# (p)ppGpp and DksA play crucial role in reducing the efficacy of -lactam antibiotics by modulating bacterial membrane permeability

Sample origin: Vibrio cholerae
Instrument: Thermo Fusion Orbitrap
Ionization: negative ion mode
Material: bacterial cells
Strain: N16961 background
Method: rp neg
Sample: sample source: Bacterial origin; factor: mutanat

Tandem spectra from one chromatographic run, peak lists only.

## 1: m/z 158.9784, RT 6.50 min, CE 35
BEGIN PEAKS
130.983: 73.3
102.988: 100.0
93.976: 10.9
68.995: 23.0
END PEAKS

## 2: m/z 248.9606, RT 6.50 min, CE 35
BEGIN PEAKS
153.118: 5.1
145.183: 5.6
112.985: 100.0
111.086: 6.2
101.084: 6.2
73.078: 5.9
61.988: 6.1
59.978: 5.5
END PEAKS

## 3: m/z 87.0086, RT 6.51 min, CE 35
BEGIN PEAKS
74.130: 96.1
68.829: 97.7
53.421: 100.0
51.926: 93.8
END PEAKS

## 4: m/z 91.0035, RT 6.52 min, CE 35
BEGIN PEAKS
71.884: 100.0
66.920: 76.8
62.490: 93.2
61.117: 79.8
59.799: 94.3
55.337: 75.2
54.312: 83.2
53.518: 83.7
51.254: 82.6
END PEAKS

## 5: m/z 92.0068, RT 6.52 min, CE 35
BEGIN PEAKS
82.544: 90.2
73.505: 100.0
71.948: 80.8
61.262: 85.8
55.225: 98.7
END PEAKS

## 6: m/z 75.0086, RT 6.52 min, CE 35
BEGIN PEAKS
75.008: 100.0
72.445: 21.3
72.346: 22.0
64.087: 25.3
59.123: 24.4
56.894: 24.2
53.287: 20.9
52.305: 25.3
END PEAKS

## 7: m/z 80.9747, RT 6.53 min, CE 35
BEGIN PEAKS
75.078: 97.8
75.016: 85.6
69.087: 90.6
63.983: 98.3
61.899: 97.6
61.047: 90.9
61.017: 100.0
50.979: 89.1
50.895: 86.2
50.077: 92.9
END PEAKS

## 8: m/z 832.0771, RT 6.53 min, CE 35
BEGIN PEAKS
832.076: 100.0
529.946: 67.0
494.515: 48.1
458.128: 46.3
222.939: 42.9
161.171: 55.5
95.895: 42.8
86.031: 39.4
85.909: 40.6
69.030: 44.5
END PEAKS

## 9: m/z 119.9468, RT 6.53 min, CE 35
BEGIN PEAKS
112.445: 5.6
109.310: 5.6
92.937: 6.0
86.260: 6.1
61.988: 100.0
60.373: 6.1
51.272: 5.7
51.223: 5.5
END PEAKS

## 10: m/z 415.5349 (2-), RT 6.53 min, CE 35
BEGIN PEAKS
826.691: 26.1
668.314: 23.5
551.068: 24.5
305.729: 23.2
266.916: 24.4
235.775: 23.7
235.456: 26.0
134.047: 29.1
110.867: 24.5
78.959: 100.0
END PEAKS

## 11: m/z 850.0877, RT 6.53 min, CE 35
BEGIN PEAKS
832.078: 100.0
617.211: 29.9
529.948: 29.7
502.262: 26.9
451.066: 26.9
356.717: 25.7
201.993: 27.3
161.880: 29.4
146.965: 35.4
61.988: 41.6
END PEAKS

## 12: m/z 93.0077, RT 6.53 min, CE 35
BEGIN PEAKS
79.442: 86.9
75.948: 90.7
66.025: 84.3
51.672: 100.0
END PEAKS

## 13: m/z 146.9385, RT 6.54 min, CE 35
BEGIN PEAKS
61.988: 100.0
END PEAKS

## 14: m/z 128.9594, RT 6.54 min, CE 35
BEGIN PEAKS
108.827: 90.7
83.278: 93.6
79.060: 84.2
78.025: 87.9
66.975: 94.9
65.525: 100.0
64.407: 86.6
60.099: 88.6
54.286: 98.6
52.731: 82.2
END PEAKS

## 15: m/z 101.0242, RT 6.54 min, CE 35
BEGIN PEAKS
90.286: 92.0
81.713: 95.5
57.093: 78.3
56.294: 100.0
54.950: 92.3
53.865: 70.9
50.495: 85.6
END PEAKS

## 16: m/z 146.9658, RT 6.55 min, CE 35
BEGIN PEAKS
61.988: 100.0
END PEAKS

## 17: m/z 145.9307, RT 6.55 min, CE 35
BEGIN PEAKS
135.798: 38.6
88.128: 35.8
77.672: 33.5
65.132: 29.6
61.988: 100.0
60.819: 33.0
53.447: 29.9
50.516: 30.9
END PEAKS

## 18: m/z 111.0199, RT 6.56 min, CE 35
BEGIN PEAKS
111.019: 90.4
87.899: 79.5
84.912: 100.0
59.891: 68.6
END PEAKS

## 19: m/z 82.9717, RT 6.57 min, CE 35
BEGIN PEAKS
55.024: 89.9
53.533: 90.6
51.309: 100.0
END PEAKS

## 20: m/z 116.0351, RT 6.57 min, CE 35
BEGIN PEAKS
99.925: 100.0
94.007: 31.1
76.873: 38.1
END PEAKS

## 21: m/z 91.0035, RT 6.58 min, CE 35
BEGIN PEAKS
74.253: 84.8
73.325: 84.6
60.585: 100.0
59.079: 87.1
58.272: 94.3
57.649: 90.1
56.636: 94.9
END PEAKS

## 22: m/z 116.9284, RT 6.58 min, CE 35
BEGIN PEAKS
116.928: 80.7
110.026: 4.6
100.963: 5.2
99.925: 100.0
73.029: 10.9
70.082: 5.0
56.989: 5.3
56.905: 4.7
END PEAKS

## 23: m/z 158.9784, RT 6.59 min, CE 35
BEGIN PEAKS
144.597: 9.0
130.983: 46.0
128.734: 9.6
102.988: 100.0
97.662: 8.9
66.859: 9.5
65.259: 9.3
58.422: 10.5
END PEAKS

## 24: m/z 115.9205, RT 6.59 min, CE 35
BEGIN PEAKS
115.920: 100.0
107.970: 32.6
99.925: 85.2
83.957: 33.3
END PEAKS

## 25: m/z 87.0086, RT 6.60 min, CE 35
BEGIN PEAKS
84.867: 82.8
75.326: 83.1
68.914: 83.2
62.438: 100.0
61.337: 76.9
END PEAKS

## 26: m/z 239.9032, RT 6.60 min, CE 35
BEGIN PEAKS
227.910: 78.2
168.114: 72.1
166.357: 76.5
162.510: 73.6
114.807: 76.8
103.329: 100.0
98.196: 80.7
82.752: 70.7
74.286: 85.8
63.761: 72.3
END PEAKS

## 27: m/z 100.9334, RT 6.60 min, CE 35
BEGIN PEAKS
76.902: 86.5
74.370: 100.0
68.505: 95.7
62.423: 92.1
62.369: 94.7
59.070: 94.4
53.263: 93.7
51.426: 89.8
END PEAKS

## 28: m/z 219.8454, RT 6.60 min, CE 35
BEGIN PEAKS
173.556: 100.0
127.739: 40.4
85.331: 26.6
85.191: 27.7
68.595: 28.4
67.635: 26.0
59.795: 32.5
END PEAKS

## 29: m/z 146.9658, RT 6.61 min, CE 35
BEGIN PEAKS
61.988: 100.0
END PEAKS

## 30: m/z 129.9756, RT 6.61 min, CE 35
BEGIN PEAKS
61.988: 100.0
END PEAKS

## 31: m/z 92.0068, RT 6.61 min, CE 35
BEGIN PEAKS
80.321: 90.6
58.016: 82.0
56.676: 93.4
54.682: 100.0
END PEAKS

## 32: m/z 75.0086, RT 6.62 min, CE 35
BEGIN PEAKS
75.008: 100.0
70.442: 20.9
63.717: 20.0
56.799: 18.6
52.585: 20.0
52.583: 22.0
51.298: 20.9
50.071: 22.6
END PEAKS

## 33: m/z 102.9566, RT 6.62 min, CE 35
BEGIN PEAKS
80.918: 94.4
68.786: 95.4
65.163: 88.1
64.797: 95.5
63.441: 85.5
54.568: 100.0
50.648: 99.9
END PEAKS

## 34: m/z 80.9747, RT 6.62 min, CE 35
BEGIN PEAKS
75.350: 100.0
71.741: 97.4
66.978: 91.8
62.929: 99.4
60.377: 80.7
58.652: 92.3
52.947: 87.5
52.517: 83.6
END PEAKS

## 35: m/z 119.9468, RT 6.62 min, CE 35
BEGIN PEAKS
105.661: 7.3
103.242: 7.0
97.461: 7.0
81.315: 6.0
68.397: 6.0
64.323: 6.8
61.988: 100.0
56.053: 6.3
52.727: 6.8
51.631: 7.0
END PEAKS

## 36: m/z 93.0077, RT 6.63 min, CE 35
BEGIN PEAKS
72.625: 83.6
70.096: 84.7
62.972: 100.0
END PEAKS

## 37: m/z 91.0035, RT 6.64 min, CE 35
BEGIN PEAKS
82.174: 96.8
73.029: 92.7
69.365: 100.0
END PEAKS

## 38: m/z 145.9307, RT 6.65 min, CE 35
BEGIN PEAKS
128.469: 19.7
122.602: 25.6
122.088: 23.1
110.948: 21.8
63.834: 20.7
61.988: 100.0
57.494: 17.9
52.710: 18.6
END PEAKS

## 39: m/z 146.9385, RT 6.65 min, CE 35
BEGIN PEAKS
61.988: 100.0
END PEAKS

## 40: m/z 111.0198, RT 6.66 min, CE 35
BEGIN PEAKS
111.019: 90.0
86.899: 85.0
84.019: 97.6
83.980: 90.0
62.053: 84.8
57.053: 100.0
END PEAKS

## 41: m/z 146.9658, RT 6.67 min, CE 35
BEGIN PEAKS
61.988: 100.0
END PEAKS

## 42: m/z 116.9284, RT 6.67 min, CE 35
BEGIN PEAKS
116.928: 83.5
111.111: 5.5
99.925: 100.0
73.029: 18.7
END PEAKS

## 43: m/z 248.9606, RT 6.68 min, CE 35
BEGIN PEAKS
188.232: 5.8
159.157: 5.0
136.909: 7.0
114.949: 6.5
112.985: 100.0
92.919: 5.7
83.941: 4.6
50.910: 5.7
END PEAKS

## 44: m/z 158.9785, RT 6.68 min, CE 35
BEGIN PEAKS
130.983: 74.5
125.836: 11.8
122.857: 10.5
119.125: 11.0
102.988: 100.0
92.947: 11.3
86.993: 14.1
68.995: 15.0
62.067: 11.3
52.009: 11.7
END PEAKS

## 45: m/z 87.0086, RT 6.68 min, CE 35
BEGIN PEAKS
59.010: 92.8
55.927: 100.0
54.908: 95.6
END PEAKS

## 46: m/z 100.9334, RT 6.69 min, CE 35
BEGIN PEAKS
68.659: 87.5
51.062: 100.0
END PEAKS

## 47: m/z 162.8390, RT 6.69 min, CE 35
BEGIN PEAKS
153.125: 42.7
150.007: 46.0
150.000: 75.8
149.984: 53.4
118.992: 71.0
91.055: 100.0
61.988: 53.8
END PEAKS

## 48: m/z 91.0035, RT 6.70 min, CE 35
BEGIN PEAKS
87.712: 76.8
86.831: 73.1
76.348: 100.0
65.557: 92.8
63.000: 84.6
53.917: 88.4
END PEAKS

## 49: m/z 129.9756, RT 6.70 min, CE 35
BEGIN PEAKS
61.988: 100.0
END PEAKS

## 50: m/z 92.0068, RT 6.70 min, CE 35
BEGIN PEAKS
74.773: 90.2
74.003: 90.8
63.304: 88.1
62.152: 100.0
61.431: 99.6
61.304: 97.3
59.527: 96.9
52.732: 81.3
52.473: 87.2
END PEAKS

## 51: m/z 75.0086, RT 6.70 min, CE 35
BEGIN PEAKS
75.008: 100.0
72.934: 27.5
61.892: 24.1
END PEAKS

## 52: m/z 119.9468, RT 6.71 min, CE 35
BEGIN PEAKS
113.955: 5.8
88.072: 6.1
61.988: 100.0
53.985: 5.9
END PEAKS

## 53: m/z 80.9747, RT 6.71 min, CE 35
BEGIN PEAKS
71.666: 81.2
70.353: 77.6
69.430: 81.8
63.171: 73.3
60.376: 100.0
55.576: 84.3
55.269: 92.8
55.160: 77.3
END PEAKS

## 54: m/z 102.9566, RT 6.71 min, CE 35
BEGIN PEAKS
81.745: 100.0
77.125: 89.6
76.934: 83.9
65.356: 95.3
62.386: 93.5
END PEAKS

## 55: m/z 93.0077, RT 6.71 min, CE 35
BEGIN PEAKS
88.813: 100.0
78.620: 94.6
66.406: 87.6
61.597: 94.2
56.354: 91.6
50.232: 78.0
END PEAKS

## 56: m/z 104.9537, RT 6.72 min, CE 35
BEGIN PEAKS
100.433: 96.4
71.606: 100.0
56.111: 85.5
END PEAKS

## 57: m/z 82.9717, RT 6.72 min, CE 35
BEGIN PEAKS
73.990: 100.0
65.907: 93.1
64.845: 88.3
61.474: 88.6
59.913: 98.4
END PEAKS

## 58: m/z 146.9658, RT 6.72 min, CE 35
BEGIN PEAKS
61.988: 100.0
END PEAKS

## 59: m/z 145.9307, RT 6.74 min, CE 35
BEGIN PEAKS
130.788: 18.5
100.268: 19.3
93.807: 20.4
88.662: 20.8
78.286: 19.7
62.848: 19.1
62.408: 21.2
61.988: 100.0
57.138: 21.4
54.954: 19.7
END PEAKS

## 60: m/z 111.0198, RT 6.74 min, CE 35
BEGIN PEAKS
111.020: 100.0
104.364: 71.3
99.433: 70.8
93.096: 65.7
83.741: 70.9
79.957: 78.8
75.405: 65.0
56.663: 78.8
53.576: 70.9
50.661: 83.7
END PEAKS

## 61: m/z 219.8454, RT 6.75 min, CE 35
BEGIN PEAKS
179.128: 63.0
150.001: 83.6
149.987: 100.0
149.980: 70.0
149.972: 83.7
131.060: 73.5
99.945: 69.4
89.019: 69.8
84.965: 69.0
END PEAKS

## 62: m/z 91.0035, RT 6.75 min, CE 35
BEGIN PEAKS
79.115: 100.0
65.615: 81.5
64.631: 83.5
59.146: 84.9
58.059: 94.2
51.683: 86.0
END PEAKS

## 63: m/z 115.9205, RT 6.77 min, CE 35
BEGIN PEAKS
115.920: 56.1
106.096: 27.5
99.925: 100.0
89.649: 25.4
75.822: 27.2
75.267: 25.6
65.529: 30.5
64.712: 23.3
61.491: 27.8
53.381: 25.2
END PEAKS

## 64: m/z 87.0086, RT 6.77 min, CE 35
BEGIN PEAKS
81.476: 87.3
59.283: 100.0
58.313: 94.6
53.375: 92.7
END PEAKS

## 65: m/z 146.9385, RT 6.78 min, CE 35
BEGIN PEAKS
61.988: 100.0
END PEAKS

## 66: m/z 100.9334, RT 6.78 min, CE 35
BEGIN PEAKS
76.240: 95.6
72.006: 88.3
70.274: 86.6
59.830: 85.6
50.801: 100.0
END PEAKS

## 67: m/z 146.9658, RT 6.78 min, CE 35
BEGIN PEAKS
61.988: 100.0
END PEAKS

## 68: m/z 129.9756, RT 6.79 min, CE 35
BEGIN PEAKS
61.988: 100.0
END PEAKS

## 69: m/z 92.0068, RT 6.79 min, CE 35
BEGIN PEAKS
81.236: 81.9
74.252: 97.6
66.872: 100.0
50.274: 84.6
END PEAKS

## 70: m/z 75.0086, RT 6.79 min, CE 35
BEGIN PEAKS
75.008: 100.0
67.566: 23.2
60.549: 24.7
55.767: 23.9
END PEAKS

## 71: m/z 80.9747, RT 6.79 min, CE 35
BEGIN PEAKS
65.912: 90.3
65.224: 93.0
58.726: 100.0
50.666: 93.6
END PEAKS

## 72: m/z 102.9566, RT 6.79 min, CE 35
BEGIN PEAKS
88.306: 79.6
83.400: 78.8
81.338: 100.0
76.483: 92.7
70.836: 74.9
62.055: 76.7
57.837: 91.5
55.163: 83.7
50.942: 75.9
END PEAKS

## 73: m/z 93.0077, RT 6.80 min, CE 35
BEGIN PEAKS
87.849: 94.2
68.416: 88.6
53.616: 100.0
END PEAKS

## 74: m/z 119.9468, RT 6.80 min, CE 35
BEGIN PEAKS
103.866: 6.0
93.128: 6.2
63.898: 5.7
61.988: 100.0
54.925: 5.8
END PEAKS

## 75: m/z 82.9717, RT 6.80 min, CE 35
BEGIN PEAKS
63.705: 100.0
63.309: 98.2
END PEAKS

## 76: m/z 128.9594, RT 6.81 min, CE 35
BEGIN PEAKS
115.346: 73.8
103.438: 93.1
98.939: 100.0
81.794: 82.7
59.059: 80.9
56.125: 73.1
55.265: 82.2
51.136: 82.3
END PEAKS

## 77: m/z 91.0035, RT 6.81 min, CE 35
BEGIN PEAKS
69.752: 100.0
59.218: 97.7
54.163: 99.9
END PEAKS

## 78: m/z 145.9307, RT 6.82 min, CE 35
BEGIN PEAKS
141.732: 24.5
95.334: 21.9
90.612: 20.1
61.988: 100.0
59.258: 22.5
57.905: 20.4
57.295: 19.3
57.133: 21.0
53.455: 20.2
END PEAKS

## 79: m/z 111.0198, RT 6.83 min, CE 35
BEGIN PEAKS
111.019: 83.8
103.582: 84.2
94.821: 80.0
93.579: 100.0
87.882: 70.2
83.292: 74.5
69.874: 80.7
58.791: 76.5
53.098: 87.3
END PEAKS

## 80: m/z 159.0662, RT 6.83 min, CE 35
BEGIN PEAKS
130.983: 71.7
102.988: 100.0
95.997: 9.0
91.887: 9.7
72.034: 9.2
68.995: 20.7
END PEAKS

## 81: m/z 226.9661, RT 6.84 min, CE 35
BEGIN PEAKS
192.831: 17.4
162.998: 68.2
158.978: 53.0
143.005: 18.3
142.992: 81.4
130.983: 100.0
128.864: 16.6
126.956: 16.8
102.988: 49.8
92.995: 93.4
END PEAKS

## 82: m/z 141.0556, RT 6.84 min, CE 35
BEGIN PEAKS
141.055: 92.3
116.319: 84.8
109.751: 84.1
105.058: 100.0
102.496: 81.2
100.278: 90.6
90.679: 95.8
64.224: 87.8
53.723: 86.3
51.456: 86.3
END PEAKS

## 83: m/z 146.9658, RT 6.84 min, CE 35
BEGIN PEAKS
61.988: 100.0
END PEAKS

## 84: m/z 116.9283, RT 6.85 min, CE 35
BEGIN PEAKS
116.928: 82.8
107.337: 5.2
99.925: 100.0
96.469: 4.8
95.717: 4.7
76.862: 4.6
73.723: 5.4
73.029: 15.8
68.185: 6.0
52.627: 4.7
END PEAKS

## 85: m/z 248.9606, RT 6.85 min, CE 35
BEGIN PEAKS
242.810: 5.9
216.485: 6.7
150.170: 7.0
112.985: 100.0
70.259: 5.8
58.224: 6.1
END PEAKS

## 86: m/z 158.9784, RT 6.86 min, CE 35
BEGIN PEAKS
134.893: 10.2
130.983: 66.9
102.988: 100.0
86.993: 12.5
68.995: 12.2
61.990: 9.7
57.004: 9.9
END PEAKS

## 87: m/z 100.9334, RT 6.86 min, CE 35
BEGIN PEAKS
84.705: 98.9
84.301: 99.4
58.655: 91.9
58.006: 96.1
53.804: 96.2
50.637: 100.0
END PEAKS

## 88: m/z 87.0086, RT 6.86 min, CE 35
BEGIN PEAKS
80.143: 97.7
75.312: 100.0
63.545: 89.9
58.990: 92.7
53.444: 83.4
END PEAKS

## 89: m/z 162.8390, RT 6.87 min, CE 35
BEGIN PEAKS
162.839: 100.0
130.997: 58.3
118.992: 92.7
108.056: 57.8
96.054: 49.8
65.060: 45.6
61.988: 62.1
END PEAKS

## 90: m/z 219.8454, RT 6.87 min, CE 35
BEGIN PEAKS
207.266: 100.0
145.569: 82.7
144.524: 92.7
143.150: 82.9
114.406: 86.3
97.813: 96.1
87.877: 93.8
67.809: 90.8
62.228: 81.4
END PEAKS

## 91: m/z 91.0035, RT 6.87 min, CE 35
BEGIN PEAKS
85.592: 86.5
64.633: 80.9
64.600: 85.6
57.664: 71.7
54.341: 100.0
54.011: 95.7
52.138: 90.8
END PEAKS

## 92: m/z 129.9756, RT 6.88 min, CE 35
BEGIN PEAKS
61.988: 100.0
END PEAKS

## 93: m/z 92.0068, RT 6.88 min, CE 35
BEGIN PEAKS
53.783: 99.2
53.480: 100.0
52.265: 96.1
51.639: 99.4
END PEAKS

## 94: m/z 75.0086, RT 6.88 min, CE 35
BEGIN PEAKS
75.008: 100.0
72.793: 22.3
71.729: 21.3
51.744: 16.9
END PEAKS

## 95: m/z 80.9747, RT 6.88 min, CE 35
BEGIN PEAKS
77.995: 83.6
70.067: 69.6
54.043: 100.0
52.995: 74.4
50.005: 74.5
END PEAKS

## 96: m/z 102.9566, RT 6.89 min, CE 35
BEGIN PEAKS
87.077: 86.5
68.101: 100.0
60.561: 98.9
54.946: 94.5
END PEAKS

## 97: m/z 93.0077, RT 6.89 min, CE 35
BEGIN PEAKS
83.357: 100.0
53.927: 91.2
END PEAKS

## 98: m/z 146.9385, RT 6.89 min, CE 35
BEGIN PEAKS
61.988: 100.0
END PEAKS

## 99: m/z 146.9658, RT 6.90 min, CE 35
BEGIN PEAKS
61.988: 100.0
END PEAKS

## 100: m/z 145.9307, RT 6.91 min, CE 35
BEGIN PEAKS
127.384: 28.5
100.933: 34.0
94.361: 32.2
68.453: 32.3
61.988: 100.0
59.832: 31.0
50.640: 34.6
END PEAKS
